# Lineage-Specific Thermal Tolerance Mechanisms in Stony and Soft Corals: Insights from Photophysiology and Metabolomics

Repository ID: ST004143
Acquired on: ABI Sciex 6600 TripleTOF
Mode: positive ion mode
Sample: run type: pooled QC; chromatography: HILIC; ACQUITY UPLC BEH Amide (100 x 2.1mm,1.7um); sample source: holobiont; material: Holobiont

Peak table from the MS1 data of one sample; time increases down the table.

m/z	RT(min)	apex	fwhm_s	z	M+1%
84.081	3.80	8.9e6	5	1	5
152.057	3.80	2.6e6	5	-	-
467.159	3.80	1.6e6	4	-	-
304.132	3.81	9.1e6	5	1	14
439.194	3.81	3.0e6	3	-	-
182.115	3.81	1.5e6	3	-	-
204.102	3.81	1.0e6	3	-	-
429.187	3.83	4.3e6	21	1	21
436.327	3.83	3.2e6	3	-	-
535.204	3.83	2.3e6	29	-	-
385.180	3.83	1.8e6	17	-	-
416.175	3.83	1.6e6	21	-	-
168.077	3.83	1.3e6	4	-	-
140.082	3.84	1.0e7	5	1	9
100.112	3.84	4.3e6	7	-	-
170.140	3.84	2.7e6	19	-	-
523.212	3.84	1.1e6	17	-	-
400.269	3.84	1.1e6	3	-	-
407.715	3.85	1.0e6	3	-	-
184.064	3.86	7.3e6	5	-	-
633.241	3.86	2.2e6	22	1	39
114.091	3.86	1.1e6	6	-	-
212.068	3.87	4.8e6	3	-	-
256.103	3.87	3.6e6	3	1	22
272.080	3.87	2.7e6	4	-	-
232.165	3.87	1.7e6	5	-	-
127.062	3.87	1.5e6	5	-	-
265.155	3.87	1.0e6	4	-	-
368.265	3.88	9.8e6	5	1	18
160.097	3.88	4.9e6	4	-	-
175.110	3.88	4.7e6	4	-	-
337.321	3.88	2.9e6	8	1	26
102.055	3.88	1.0e6	7	-	-
297.129	3.88	1.0e6	3	-	-
100.112	3.89	4.2e6	10	-	-
154.053	3.89	3.5e6	4	-	-
440.207	3.89	1.3e6	3	-	-
130.098	3.89	1.1e6	3	-	-
389.132	3.89	1.1e6	9	-	-
252.232	3.90	3.0e6	10	1	19
438.137	3.90	1.4e6	5	-	-
458.217	3.90	9.6e5	3	-	-
433.182	3.91	7.5e6	18	1	25
447.197	3.91	4.0e6	15	1	20
541.222	3.91	3.1e6	30	-	-
687.248	3.91	2.9e6	9	1	36
562.201	3.91	2.7e6	18	1	18
797.308	3.91	2.4e6	19	-	-
672.261	3.91	2.4e6	19	-	-
548.186	3.91	2.2e6	17	-	-
414.187	3.91	2.1e6	7	-	-
295.122	3.91	2.0e6	3	-	-
525.219	3.91	1.3e6	30	-	-
694.243	3.91	1.2e6	7	-	-
701.263	3.91	1.1e6	5	-	-
722.460	3.91	1.1e6	3	-	-
128.082	3.91	1.1e6	11	-	-
571.201	3.91	1.0e6	18	-	-
226.144	3.92	5.8e6	7	1	11
172.097	3.92	1.5e6	3	-	-
444.259	3.92	1.4e6	5	-	-
259.092	3.92	1.1e6	9	-	-
227.066	3.94	1.2e6	7	-	-
176.074	3.94	1.0e6	3	-	-
512.335	3.95	2.1e6	4	1	26
558.229	3.95	2.1e6	26	-	-
162.055	3.95	1.2e6	10	-	-
158.118	3.96	1.2e7	4	1	9
99.055	3.96	5.3e6	13	-	-
131.129	3.98	1.6e6	11	-	-
190.051	3.99	7.0e6	3	-	-
206.025	3.99	2.8e6	3	-	-
328.201	3.99	1.1e6	3	-	-
257.128	3.99	9.8e5	3	-	-
236.035	4.00	1.2e7	4	1	6
256.133	4.00	8.5e6	4	-	-
290.171	4.00	7.9e6	3	1	13
387.123	4.00	6.6e6	3	-	-
584.195	4.00	6.2e6	3	-	-
365.141	4.00	5.5e6	3	-	-
321.097	4.00	2.8e6	4	-	-
298.081	4.00	2.7e6	5	-	-
433.108	4.00	2.6e6	3	-	-
355.153	4.00	2.6e6	3	-	-
242.117	4.00	2.3e6	3	-	-
377.135	4.00	2.0e6	3	-	-
296.048	4.00	1.5e6	4	-	-
226.122	4.00	1.1e6	3	-	-
229.129	4.00	1.0e6	5	-	-
328.212	4.00	9.7e5	4	-	-
414.202	4.01	1.2e7	3	-	-
351.301	4.01	4.7e6	4	1	21
280.070	4.01	1.8e6	5	-	-
337.074	4.01	1.4e6	4	-	-
144.066	4.02	1.2e7	17	-	-
412.353	4.02	4.9e6	4	1	25
180.063	4.02	3.2e6	5	-	-
374.203	4.02	3.1e6	3	-	-
218.127	4.02	2.6e6	3	-	-
216.134	4.02	1.0e6	5	-	-
367.212	4.03	5.7e6	5	1	15
239.114	4.03	3.2e6	3	-	-
402.249	4.03	1.9e6	3	-	-
325.187	4.03	1.1e6	4	-	-
104.107	4.05	4.0e6	57	-	-
303.166	4.05	3.3e6	5	-	-
166.055	4.05	2.3e6	19	-	-
380.364	4.06	2.2e6	14	1	30
247.004	4.06	1.0e6	75	-	-
171.137	4.07	1.3e7	3	1	6
114.103	4.07	1.2e7	5	1	6
327.214	4.07	1.1e7	3	1	14
111.092	4.07	6.5e6	5	-	-
70.065	4.07	6.0e6	4	-	-
144.127	4.07	4.2e6	3	-	-
100.076	4.07	3.4e6	9	-	-
313.198	4.07	2.3e6	4	-	-
343.245	4.07	2.1e6	3	-	-
192.102	4.07	1.7e6	4	-	-
324.239	4.07	1.6e6	4	-	-
130.086	4.07	1.4e6	5	-	-
153.114	4.07	1.0e6	4	-	-
187.108	4.07	9.9e5	4	-	-
112.087	4.08	8.0e6	5	-	-
126.077	4.08	5.3e6	3	-	-
126.103	4.08	3.9e6	4	-	-
464.167	4.08	1.8e6	9	-	-
811.324	4.08	1.6e6	3	-	-
279.134	4.08	1.5e6	4	-	-
72.081	4.08	1.4e6	9	-	-
410.233	4.08	1.2e6	15	-	-
572.245	4.08	1.1e6	18	-	-
176.092	4.09	5.1e6	10	-	-
297.185	4.09	4.3e6	8	1	24
686.276	4.09	1.2e6	7	-	-
315.195	4.10	2.0e6	7	1	21
168.124	4.10	1.0e6	8	-	-
112.076	4.11	1.3e6	7	-	-
216.098	4.12	1.9e6	17	-	-
181.097	4.13	6.0e6	3	-	-
112.051	4.13	2.2e6	15	-	-
114.091	4.13	1.7e6	13	-	-
227.139	4.13	9.8e5	19	-	-
99.055	4.14	5.6e6	14	-	-
198.135	4.14	1.4e6	6	-	-
127.073	4.14	1.4e6	24	-	-
93.037	4.16	1.4e7	5	1	5
214.191	4.16	3.0e6	3	-	-
437.324	4.17	2.1e6	4	1	34
131.129	4.17	1.3e6	15	-	-
98.097	4.18	5.3e6	5	-	-
196.094	4.18	2.3e6	5	-	-
255.218	4.18	1.0e6	5	-	-
176.103	4.19	6.3e6	3	-	-
225.207	4.19	1.8e6	13	-	-
259.202	4.21	6.9e6	3	1	12
215.103	4.21	4.6e6	7	-	-
83.061	4.23	8.6e6	17	-	-
176.128	4.23	2.2e6	4	-	-
226.144	4.24	2.0e6	5	-	-
259.129	4.26	1.6e7	3	1	10
98.975	4.26	1.1e7	9	-	-
234.149	4.26	8.1e6	4	1	17
126.078	4.26	7.7e6	17	1	5
126.022	4.26	4.2e6	52	-	-
284.047	4.26	4.2e6	28	-	-
266.036	4.26	2.7e6	24	1	29
286.044	4.26	1.2e6	26	-	-
240.987	4.26	1.1e6	22	-	-
104.107	4.27	1.2e7	6	1	6
282.014	4.27	8.3e6	24	-	-
307.063	4.27	4.3e6	26	1	30
297.991	4.27	3.5e6	22	-	-
112.062	4.27	3.2e6	26	-	-
323.040	4.27	2.4e6	32	-	-
300.024	4.27	2.0e6	28	-	-
166.055	4.27	1.8e6	13	-	-
285.048	4.27	1.4e6	28	-	-
156.102	4.27	1.3e6	9	-	-
203.103	4.27	1.2e6	17	-	-
424.025	4.27	1.0e6	17	-	-
382.999	4.27	9.6e5	14	-	-
98.071	4.29	6.6e6	5	-	-
85.029	4.29	6.1e6	3	-	-
98.096	4.29	6.1e6	2	-	-
118.086	4.29	5.3e6	9	-	-
173.081	4.29	3.6e6	5	-	-
233.152	4.29	1.2e6	3	-	-
167.085	4.30	1.1e7	3	1	12
144.102	4.30	1.1e6	4	-	-
173.128	4.30	1.1e6	24	-	-
99.055	4.31	5.5e6	18	-	-
182.079	4.31	5.5e6	4	-	-
319.186	4.31	4.4e6	3	-	-
161.094	4.31	3.3e6	3	-	-
396.358	4.31	2.6e6	6	1	29
82.065	4.31	2.1e6	7	-	-
73.076	4.31	1.7e6	20	-	-
83.073	4.31	1.3e6	5	-	-
198.053	4.31	1.3e6	3	-	-
